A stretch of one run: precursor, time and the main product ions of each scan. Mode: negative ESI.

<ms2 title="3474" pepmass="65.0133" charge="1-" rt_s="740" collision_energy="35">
<mzs>64.005 65.013</mzs>
<intensities>5.1 100.0</intensities>
</ms2>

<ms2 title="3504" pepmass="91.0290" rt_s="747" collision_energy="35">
<mzs>50.002 52.971 59.966 60.979 63.884 64.018 65.013 74.990 85.024 91.029</mzs>
<intensities>42.1 1.5 4.7 1.5 1.4 5.3 1.9 36.1 1.6 100.0</intensities>
</ms2>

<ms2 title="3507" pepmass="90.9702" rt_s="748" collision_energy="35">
<mzs>50.002 52.009 59.966 64.006 64.018 65.013 74.990 75.931 90.970</mzs>
<intensities>87.5 2.8 7.5 3.4 9.9 3.5 71.5 3.1 100.0</intensities>
</ms2>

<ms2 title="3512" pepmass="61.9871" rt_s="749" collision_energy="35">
<mzs>61.987 61.995</mzs>
<intensities>100.0 22.1</intensities>
</ms2>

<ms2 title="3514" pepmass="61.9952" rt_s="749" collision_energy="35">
<mzs>61.987 61.995</mzs>
<intensities>100.0 22.7</intensities>
</ms2>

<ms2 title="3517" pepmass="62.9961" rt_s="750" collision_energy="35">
<mzs>60.992 62.996</mzs>
<intensities>1.0 100.0</intensities>
</ms2>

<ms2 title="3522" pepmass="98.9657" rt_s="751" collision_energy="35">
<mzs>54.143 63.478 67.272 70.687 92.270</mzs>
<intensities>93.0 95.0 87.9 99.9 100.0</intensities>
</ms2>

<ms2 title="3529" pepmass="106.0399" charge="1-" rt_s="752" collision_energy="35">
<mzs>57.007 64.018 65.013 69.990 79.029 97.061 106.040</mzs>
<intensities>0.6 13.0 17.8 0.7 1.1 0.8 100.0</intensities>
</ms2>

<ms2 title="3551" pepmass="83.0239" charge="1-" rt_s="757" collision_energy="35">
<mzs>59.012 60.978 65.013 68.000 75.876 83.024</mzs>
<intensities>1.1 1.3 2.0 1.4 1.3 100.0</intensities>
</ms2>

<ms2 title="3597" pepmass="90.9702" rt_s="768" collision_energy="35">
<mzs>50.002 59.966 64.005 64.018 74.990 90.970</mzs>
<intensities>48.6 8.9 3.6 5.0 56.3 100.0</intensities>
</ms2>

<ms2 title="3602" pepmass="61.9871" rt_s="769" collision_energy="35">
<mzs>61.962 61.987 61.995</mzs>
<intensities>0.7 100.0 20.0</intensities>
</ms2>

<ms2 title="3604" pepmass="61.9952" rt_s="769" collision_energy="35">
<mzs>61.962 61.987 61.995</mzs>
<intensities>0.5 100.0 20.5</intensities>
</ms2>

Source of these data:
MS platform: Q Exactive
This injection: method: data-dependent acquisition, negative mode, collision energy 35; run type: pooled QC; chromatography: HILIC; SeQuant ZIC- pHILIC (150 x 2.1mm,5um); material: Marine particulate matter
Study: Homarine catabolism: Isotope-tracing metabolomics experiments for cruise TN397
